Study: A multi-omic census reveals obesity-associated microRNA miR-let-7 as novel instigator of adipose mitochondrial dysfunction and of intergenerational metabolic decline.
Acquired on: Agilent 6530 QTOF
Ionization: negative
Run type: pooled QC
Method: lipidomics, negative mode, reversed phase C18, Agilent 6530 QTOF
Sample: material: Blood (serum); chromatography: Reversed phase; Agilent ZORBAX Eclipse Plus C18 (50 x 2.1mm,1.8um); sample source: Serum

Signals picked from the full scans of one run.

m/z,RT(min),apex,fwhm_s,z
523.002,13.63,1.0e3,5,-
134.046,13.63,9.1e2,20,-
1125.048,13.63,1.1e3,35,-
527.449,13.63,9.4e2,4,-
375.178,13.64,9.2e2,15,-
387.185,13.64,2.0e3,6,-
240.097,13.64,1.4e3,18,-
209.004,13.64,9.3e2,6,-
867.011,13.65,9.6e2,8,-
531.469,13.65,1.2e3,26,-
358.996,13.66,1.3e3,10,-
225.022,13.66,1.1e3,11,-
693.009,13.66,1.1e3,4,-
915.011,13.66,9.6e2,14,-
159.078,13.66,1.5e3,5,-
365.029,13.66,1.4e3,1,-
253.032,13.66,1.2e3,18,-
529.033,13.66,1.1e3,3,-
593.024,13.67,1.1e3,4,-
225.027,13.67,1.1e3,3,-
113.071,13.67,1.6e3,3,-
283.030,13.67,1.3e3,5,-
522.995,13.67,1.0e3,3,-
687.004,13.68,1.3e3,26,-
387.239,13.68,1.3e3,2,-
417.034,13.68,1.2e3,3,-
527.445,13.68,1.2e3,32,-
581.041,13.68,1.2e3,18,-
839.033,13.68,1.0e3,1,-
956.982,13.68,1.5e3,31,-
865.026,13.68,1.0e3,24,-
551.217,13.70,1.5e3,5,-
365.029,13.70,1.5e3,3,-
447.020,13.70,1.5e3,3,-
775.006,13.71,1.0e3,2,-
529.005,13.71,1.3e3,5,-
522.996,13.71,1.1e3,1,3
663.039,13.71,1.1e3,27,-
283.035,13.72,1.6e3,9,-
745.034,13.72,1.4e3,9,-
717.039,13.72,1.3e3,16,-
874.027,13.72,9.3e2,27,-
806.996,13.72,9.2e2,11,-
469.205,13.73,1.8e3,8,-
218.007,13.73,1.7e3,18,-
440.995,13.73,1.3e3,3,-
464.015,13.73,1.8e3,22,-
611.008,13.73,1.3e3,8,-
382.012,13.73,1.4e3,36,-
59.098,13.73,1.3e3,2,-
792.026,13.73,1.2e3,98,-
225.026,13.73,1.1e3,3,-
113.100,13.73,1.0e3,8,-
203.032,13.74,1.0e3,3,-
499.034,13.74,1.0e3,2,-
352.215,13.74,9.6e2,3,-
265.147,13.74,1.2e3,10,-
633.223,13.74,1.0e3,2,-
528.984,13.75,1.4e3,1,-
581.041,13.75,1.1e3,3,-
635.037,13.75,1.4e3,24,-
365.034,13.76,1.5e3,1,-
282.979,13.76,1.1e3,4,-
155.001,13.77,1.3e3,5,-
613.009,13.77,1.0e3,8,-
605.005,13.77,9.7e2,3,-
209.005,13.77,9.5e2,2,-
113.989,13.77,1.3e3,36,-
307.998,13.77,1.2e3,3,-
695.015,13.77,9.9e2,23,-
587.001,13.78,1.4e3,84,-
271.085,13.78,1.1e3,11,-
487.301,13.78,9.1e2,4,-
692.998,13.78,1.4e3,6,-
101.000,13.78,1.3e3,3,-
717.035,13.78,1.2e3,4,-
523.000,13.79,1.1e3,6,3
253.034,13.79,1.3e3,2,-
256.236,13.79,1.2e3,19,-
279.232,13.79,1.1e3,40,-
365.027,13.80,1.4e3,9,-
1125.050,13.80,1.0e3,4,-
240.980,13.80,1.7e3,7,-
581.036,13.80,1.2e3,2,-
633.233,13.80,1.1e3,2,-
308.003,13.80,9.6e2,3,-
693.008,13.81,1.1e3,2,-
539.007,13.81,1.0e3,4,-
311.166,13.81,9.2e2,7,-
159.078,13.81,1.4e3,1,-
613.005,13.81,1.2e3,2,-
635.035,13.82,1.3e3,5,-
113.072,13.83,1.7e3,6,-
621.004,13.83,1.4e3,36,1
472.005,13.84,1.6e3,14,-
240.981,13.84,1.2e3,2,-
581.043,13.84,1.1e3,2,-
880.046,13.84,1.4e3,40,-
504.996,13.84,1.0e3,22,-
775.008,13.85,9.4e2,5,-
529.033,13.85,9.2e2,2,-
240.097,13.85,2.0e3,15,-
610.995,13.85,1.5e3,3,-
155.030,13.85,9.2e2,1,-
300.010,13.86,1.4e3,33,-
203.032,13.86,1.1e3,9,-
101.018,13.86,9.4e2,3,-
240.978,13.86,1.4e3,3,-
766.981,13.86,1.0e3,5,-
271.082,13.86,9.3e2,2,-
225.997,13.87,1.2e3,7,-
1125.048,13.87,1.1e3,9,1
867.010,13.87,9.6e2,15,-
159.111,13.87,9.1e2,4,-
447.018,13.87,1.8e3,5,-
227.203,13.87,9.5e2,8,-
611.009,13.88,1.4e3,3,-
422.130,13.88,1.0e3,7,-
956.984,13.88,1.3e3,9,-
937.003,13.88,1.2e3,33,-
717.039,13.88,1.1e3,2,-
531.004,13.89,9.1e2,2,-
113.101,13.89,9.6e2,3,-
539.004,13.89,9.3e2,1,-
485.006,13.90,2.1e3,98,-
319.230,13.90,9.4e2,19,-
520.968,13.90,1.1e3,19,-
604.998,13.90,1.1e3,9,-
718.019,13.90,1.0e3,13,-
785.012,13.90,1.0e3,2,-
613.013,13.90,9.1e2,4,-
703.007,13.90,1.5e3,67,-
745.036,13.90,1.1e3,7,-
119.156,13.90,1.1e3,1,-
240.980,13.91,1.6e3,10,-
59.099,13.91,1.5e3,3,-
813.017,13.91,1.2e3,20,-
693.007,13.91,1.1e3,7,-
253.218,13.91,1.1e3,2,-
663.045,13.91,1.0e3,4,-
895.015,13.92,1.0e3,12,-
271.085,13.92,1.0e3,5,-
1037.029,13.92,1.3e3,3,-
717.036,13.92,1.2e3,4,-
159.109,13.92,9.6e2,1,-
551.218,13.92,1.4e3,2,-
253.033,13.92,1.1e3,4,-
265.148,13.92,1.1e3,12,-
848.988,13.92,9.3e2,3,-
308.001,13.93,1.0e3,2,-
113.071,13.93,1.8e3,3,-
276.991,13.94,1.3e3,2,-
358.995,13.94,1.3e3,27,-
240.977,13.95,1.2e3,2,-
531.466,13.95,9.1e2,4,-
472.012,13.95,1.2e3,1,-
775.010,13.95,1.0e3,16,-
769.001,13.95,9.2e2,6,-
209.003,13.95,9.3e2,3,-
921.030,13.96,1.0e3,24,-
375.178,13.96,9.2e2,9,-
447.032,13.97,1.9e3,4,-
283.034,13.97,1.6e3,14,-
341.111,13.97,9.6e2,4,-
446.983,13.97,1.4e3,2,-
440.997,13.97,1.3e3,16,-
277.186,13.97,1.2e3,2,-
159.077,13.97,1.5e3,15,-
813.025,13.97,9.2e2,1,-
551.219,13.98,1.5e3,2,-
121.031,13.99,1.2e3,27,-
613.009,13.99,1.0e3,7,-
227.201,13.99,9.2e2,8,-
335.038,13.99,1.3e3,2,-
308.001,13.99,1.2e3,4,-
279.232,13.99,1.1e3,35,-
539.002,13.99,1.0e3,7,-
365.025,13.99,1.4e3,4,-
253.216,13.99,9.8e2,4,-
499.039,14.00,1.4e3,63,-
155.000,14.00,1.2e3,16,-
253.029,14.00,1.2e3,2,-
283.261,14.02,1.9e3,1,-
253.218,14.02,1.3e3,11,-
806.999,14.02,9.8e2,18,-
256.236,14.02,9.0e2,4,-
745.033,14.02,9.9e2,4,-
390.003,14.03,1.8e3,107,-
225.995,14.03,1.0e3,4,-
611.010,14.03,1.3e3,8,-
531.467,14.03,1.1e3,6,-
848.986,14.03,9.1e2,6,-
387.185,14.04,2.2e3,5,-
440.999,14.04,1.1e3,2,-
921.036,14.04,1.0e3,6,-
113.072,14.04,1.7e3,3,-
365.028,14.04,1.6e3,5,-
983.001,14.04,1.2e3,7,-
233.029,14.04,9.4e2,1,-
101.003,14.04,1.3e3,1,-
1119.029,14.04,9.4e2,47,-
528.985,14.05,1.4e3,4,-
522.998,14.05,1.2e3,3,-
1019.014,14.05,9.4e2,3,-
134.047,14.05,9.3e2,16,-
59.099,14.06,1.3e3,4,-
874.029,14.06,9.8e2,18,-
695.010,14.06,9.4e2,2,-
113.103,14.07,9.5e2,12,-
447.024,14.07,1.8e3,2,-
464.134,14.07,1.1e3,6,-
335.035,14.07,1.4e3,4,-
693.004,14.07,1.3e3,11,-
365.029,14.08,1.4e3,8,-
621.003,14.08,1.3e3,24,-
469.202,14.08,1.9e3,15,-
785.010,14.08,1.4e3,18,-
613.008,14.08,1.2e3,9,-
203.034,14.08,1.1e3,8,-
276.993,14.09,1.5e3,10,-
895.018,14.09,9.9e2,16,-
277.184,14.11,1.9e3,25,-
551.217,14.11,1.5e3,5,-
799.036,14.11,1.1e3,5,-
612.313,14.11,9.8e2,17,-
218.006,14.12,1.4e3,9,-
814.994,14.12,9.4e2,8,-
447.015,14.12,1.9e3,4,-
440.997,14.13,1.3e3,6,-
581.040,14.13,1.3e3,25,-
703.012,14.13,1.2e3,4,-
962.048,14.13,1.1e3,35,-
100.999,14.13,1.4e3,16,-
375.181,14.13,9.6e2,1,-
717.040,14.14,1.5e3,19,-
636.013,14.14,1.4e3,49,-
580.395,14.14,1.2e3,95,-
225.996,14.14,1.1e3,11,-
240.978,14.14,1.4e3,12,-
745.038,14.14,1.0e3,13,-
520.972,14.14,9.7e2,3,-
724.995,14.15,9.6e2,11,-
813.016,14.15,1.3e3,14,-
225.025,14.16,1.3e3,13,-
240.981,14.16,1.3e3,2,-
695.010,14.16,9.6e2,10,-
283.032,14.17,1.9e3,7,-
605.001,14.17,1.3e3,29,-
799.030,14.17,9.0e2,2,-
265.146,14.17,1.1e3,3,-
539.001,14.17,1.1e3,10,-
611.008,14.18,1.3e3,3,-
218.008,14.18,1.2e3,3,-
464.016,14.19,1.8e3,14,-
358.994,14.19,1.3e3,6,-
282.976,14.19,1.5e3,44,-
276.993,14.20,1.4e3,10,-
473.398,14.20,1.1e3,16,-
551.219,14.21,1.5e3,5,-
198.975,14.21,1.5e3,14,-
962.044,14.21,9.5e2,2,-
375.181,14.21,9.2e2,4,-
159.078,14.21,1.5e3,9,-
271.085,14.21,1.1e3,26,-
895.009,14.21,9.8e2,2,-
240.098,14.22,1.7e3,23,-
1079.985,14.22,1.2e3,33,-
308.000,14.22,1.0e3,9,-
687.005,14.22,1.1e3,14,-
119.125,14.23,2.2e3,2,-
467.301,14.24,1.1e3,3,-
253.030,14.24,1.3e3,6,-
813.018,14.24,1.3e3,11,-
921.032,14.24,1.1e3,15,-
472.004,14.25,1.4e3,3,-
311.164,14.25,9.2e2,9,-
375.176,14.25,9.0e2,9,-
203.032,14.25,9.7e2,11,-
283.033,14.26,1.8e3,5,-
307.028,14.26,1.8e3,61,-
593.020,14.26,1.6e3,81,-
358.997,14.26,1.2e3,9,-
633.235,14.26,1.2e3,3,-
265.148,14.26,1.1e3,10,-
769.006,14.26,1.0e3,11,-
218.006,14.26,1.3e3,11,-
113.072,14.27,1.7e3,6,-
277.185,14.27,1.3e3,2,-
977.019,14.27,9.4e2,21,-
775.007,14.29,9.9e2,8,-
142.115,14.29,9.1e2,3,-
551.216,14.29,1.7e3,3,-
511.018,14.29,1.2e3,85,-
447.030,14.29,2.0e3,4,-
159.112,14.30,9.3e2,1,-
1101.010,14.30,9.1e2,13,1
472.006,14.31,1.6e3,23,-
375.179,14.31,1.0e3,11,-
799.034,14.31,9.9e2,2,-
300.010,14.31,1.1e3,9,-
528.981,14.32,1.3e3,2,-
718.018,14.32,1.3e3,31,-
469.202,14.33,1.8e3,6,-
113.100,14.33,9.8e2,9,-
799.043,14.33,1.1e3,6,-
693.009,14.33,1.1e3,2,-
253.214,14.33,9.2e2,4,-
113.072,14.34,1.7e3,9,-
551.218,14.34,1.5e3,2,-
365.028,14.34,1.5e3,7,-
529.007,14.34,1.4e3,2,-
121.032,14.34,1.2e3,14,-
695.011,14.34,9.5e2,4,-
59.099,14.34,1.4e3,2,-
611.002,14.35,1.6e3,11,-
276.990,14.35,1.6e3,2,-
240.979,14.35,1.4e3,9,-
113.991,14.35,9.7e2,2,-
253.034,14.35,1.0e3,5,-
724.999,14.35,9.0e2,9,-
511.015,14.36,1.2e3,3,-
100.997,14.36,1.2e3,2,-
693.002,14.36,1.4e3,13,-
203.032,14.36,9.1e2,8,-
159.078,14.36,1.5e3,3,-
365.030,14.36,1.5e3,1,-
121.030,14.37,1.3e3,2,-
469.264,14.37,1.1e3,3,-
265.145,14.37,1.0e3,7,-
1101.008,14.37,9.8e2,7,-
307.999,14.37,1.2e3,8,-
319.229,14.37,9.5e2,5,-
799.035,14.38,1.1e3,2,-
283.033,14.40,1.6e3,5,-
59.099,14.40,1.4e3,4,-
301.003,14.40,9.9e2,3,-
311.167,14.40,9.7e2,4,-
792.859,14.40,9.4e2,5,-
253.034,14.41,9.9e2,1,-
154.999,14.41,1.2e3,9,-
529.032,14.41,1.2e3,2,-
775.006,14.41,9.5e2,2,-
528.986,14.42,1.5e3,2,-
240.099,14.42,1.6e3,6,-
440.998,14.42,1.3e3,17,-
529.008,14.43,1.3e3,2,-
551.218,14.44,1.6e3,2,-
511.018,14.44,1.1e3,5,-
308.003,14.45,9.4e2,1,-
799.047,14.45,1.0e3,3,-
